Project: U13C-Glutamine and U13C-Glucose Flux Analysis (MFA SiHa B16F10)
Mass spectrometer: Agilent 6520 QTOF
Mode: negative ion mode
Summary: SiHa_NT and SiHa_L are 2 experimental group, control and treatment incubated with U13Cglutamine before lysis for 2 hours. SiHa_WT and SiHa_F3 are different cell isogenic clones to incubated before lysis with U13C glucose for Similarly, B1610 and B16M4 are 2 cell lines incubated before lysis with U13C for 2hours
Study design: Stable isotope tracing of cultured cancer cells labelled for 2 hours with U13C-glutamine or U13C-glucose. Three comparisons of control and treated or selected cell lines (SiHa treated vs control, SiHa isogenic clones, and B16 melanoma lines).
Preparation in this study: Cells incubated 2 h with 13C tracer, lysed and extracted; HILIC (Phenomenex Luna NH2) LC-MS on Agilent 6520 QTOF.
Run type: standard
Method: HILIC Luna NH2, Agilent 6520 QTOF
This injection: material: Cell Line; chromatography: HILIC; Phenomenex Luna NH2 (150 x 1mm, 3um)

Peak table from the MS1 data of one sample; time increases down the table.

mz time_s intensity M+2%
581.362 1240 8.5e2 -
391.247 1240 7.5e2 -
595.792 1241 1.6e3 -
295.890 1241 9.4e2 -
708.774 1241 8.2e2 -
607.385 1241 7.7e2 -
438.958 1241 7.6e2 -
264.008 1242 1.5e3 -
288.910 1242 1.2e3 -
400.866 1242 1.0e3 -
229.013 1242 8.2e2 -
98.954 1242 8.1e2 -
489.286 1242 8.1e2 -
457.292 1242 7.4e2 -
463.280 1243 9.3e2 -
177.034 1243 8.9e2 -
450.291 1244 1.1e3 -
138.939 1244 8.6e2 -
254.959 1244 8.1e2 -
478.839 1246 1.2e3 -
155.058 1246 9.6e2 -
475.033 1246 7.5e2 -
761.759 1246 7.4e2 -
356.994 1247 1.4e3 -
318.512 1247 1.1e3 -
561.813 1248 8.2e2 -
607.378 1248 7.4e2 -
253.020 1249 1.3e3 -
551.816 1249 1.2e3 -
141.015 1249 8.8e2 -
210.927 1250 1.2e3 -
406.247 1250 1.1e3 -
491.802 1250 9.7e2 -
275.017 1250 8.6e2 -
235.184 1250 8.3e2 -
581.370 1250 7.9e2 -
259.012 1251 1.0e3 -
376.856 1251 7.4e2 -
195.032 1252 1.7e3 -
550.770 1253 1.1e3 -
159.895 1253 7.4e2 -
445.290 1253 7.3e2 -
672.754 1254 1.0e3 -
193.054 1254 8.3e2 -
271.100 1254 8.1e2 -
255.236 1255 1.4e3 -
254.906 1255 1.1e3 -
259.018 1255 9.6e2 -
285.099 1255 9.3e2 -
372.866 1256 1.8e3 -
157.123 1256 1.0e3 -
690.765 1256 8.2e2 -
337.063 1257 1.2e3 -
275.108 1257 1.1e3 -
285.049 1257 9.5e2 -
417.871 1257 8.8e2 -
683.796 1257 7.4e2 -
358.880 1258 1.2e3 -
338.981 1258 1.1e3 -
435.280 1258 1.0e3 -
434.968 1258 9.4e2 -
519.327 1258 7.3e2 -
265.004 1259 1.0e3 -
478.845 1260 1.0e3 -
233.042 1260 9.4e2 -
366.935 1260 9.4e2 -
376.861 1260 7.9e2 -
338.986 1261 1.2e3 -
640.777 1261 1.2e3 -
141.017 1261 7.9e2 -
362.049 1261 7.8e2 -
806.987 1262 1.7e3 -
400.862 1262 1.3e3 -
492.800 1262 9.3e2 -
261.126 1262 9.0e2 -
698.760 1262 8.0e2 -
607.384 1262 7.4e2 -
434.295 1263 1.1e3 -
318.508 1263 1.0e3 -
177.034 1263 9.8e2 -
254.953 1263 8.0e2 -
361.187 1263 7.5e2 -
264.006 1264 1.6e3 -
150.934 1264 1.3e3 -
418.909 1264 8.4e2 -
255.233 1264 8.2e2 -
252.923 1264 7.9e2 -
138.983 1265 8.4e2 -
275.014 1265 7.4e2 -
338.981 1266 1.3e3 -
312.983 1266 9.5e2 -
347.209 1266 8.0e2 -
186.974 1267 1.6e3 -
356.992 1267 1.2e3 -
362.053 1267 1.1e3 -
235.110 1267 1.0e3 -
475.031 1267 7.7e2 -
463.278 1267 7.3e2 -
400.869 1268 9.1e2 -
177.897 1268 8.2e2 -
640.785 1269 1.3e3 -
516.849 1269 8.7e2 -
464.988 1269 8.3e2 -
489.289 1269 7.4e2 -
443.021 1270 1.3e3 -
196.992 1270 7.7e2 -
702.798 1270 7.4e2 -
565.939 1271 9.1e2 -
581.947 1272 1.1e3 -
271.097 1272 8.8e2 -
120.037 1272 8.1e2 -
582.815 1272 7.3e2 -
226.943 1273 1.0e3 -
521.847 1273 1.0e3 -
438.967 1273 8.1e2 -
263.105 1273 7.6e2 -
193.055 1274 7.8e2 -
595.791 1275 1.5e3 -
208.072 1275 1.1e3 -
143.108 1275 7.6e2 -
464.994 1275 7.6e2 -
523.985 1276 1.2e3 -
362.050 1276 1.1e3 -
285.047 1276 9.8e2 -
545.960 1276 8.1e2 -
361.191 1276 8.0e2 -
604.812 1276 7.6e2 -
198.954 1277 1.1e3 -
351.862 1277 7.7e2 -
595.802 1278 1.4e3 -
726.783 1279 9.2e2 -
551.813 1280 1.1e3 -
492.803 1280 8.1e2 -
444.946 1280 7.7e2 -
276.932 1280 7.4e2 -
428.838 1281 1.2e3 -
192.908 1281 1.2e3 -
277.120 1281 9.5e2 -
255.235 1281 8.1e2 -
607.382 1282 7.6e2 -
418.251 1282 7.5e2 -
177.038 1283 1.1e3 -
141.016 1283 8.9e2 -
417.869 1283 8.0e2 -
168.966 1283 7.9e2 -
473.293 1284 8.7e2 -
448.266 1285 9.8e2 -
208.069 1285 9.3e2 -
155.059 1286 1.2e3 -
270.886 1286 9.7e2 -
358.881 1287 1.2e3 -
319.888 1287 1.1e3 -
736.770 1287 8.8e2 -
444.938 1287 8.2e2 -
372.965 1287 8.1e2 -
475.308 1288 1.1e3 -
318.513 1288 1.1e3 -
285.049 1288 9.7e2 -
593.780 1288 9.5e2 -
138.936 1289 1.2e3 -
423.274 1289 1.1e3 -
444.946 1289 1.1e3 -
538.806 1289 9.3e2 -
255.231 1289 9.3e2 -
159.893 1290 9.3e2 -
259.014 1290 8.2e2 -
438.892 1290 8.2e2 -
489.293 1290 7.8e2 -
551.819 1291 1.3e3 -
196.992 1291 8.3e2 -
177.896 1291 8.1e2 -
146.028 1291 8.1e2 -
804.770 1291 8.1e2 -
404.228 1292 8.0e2 -
363.205 1292 7.4e2 -
733.772 1293 7.8e2 -
611.788 1294 8.9e2 -
319.892 1294 8.5e2 -
812.748 1294 7.4e2 -
432.262 1295 1.3e3 -
288.909 1295 7.6e2 -
356.993 1296 1.4e3 -
435.281 1296 8.5e2 -
463.284 1296 7.9e2 -
176.974 1297 1.2e3 -
304.171 1297 8.2e2 -
265.003 1298 1.1e3 -
473.290 1298 1.0e3 -
434.971 1299 1.2e3 -
708.770 1299 8.2e2 -
260.919 1300 1.5e3 -
217.101 1300 9.3e2 -
275.106 1301 1.3e3 -
192.910 1301 1.2e3 -
659.790 1301 7.7e2 -
312.985 1302 1.2e3 -
505.992 1303 8.4e2 -
276.881 1304 1.1e3 -
285.050 1304 8.9e2 -
544.853 1304 8.6e2 -
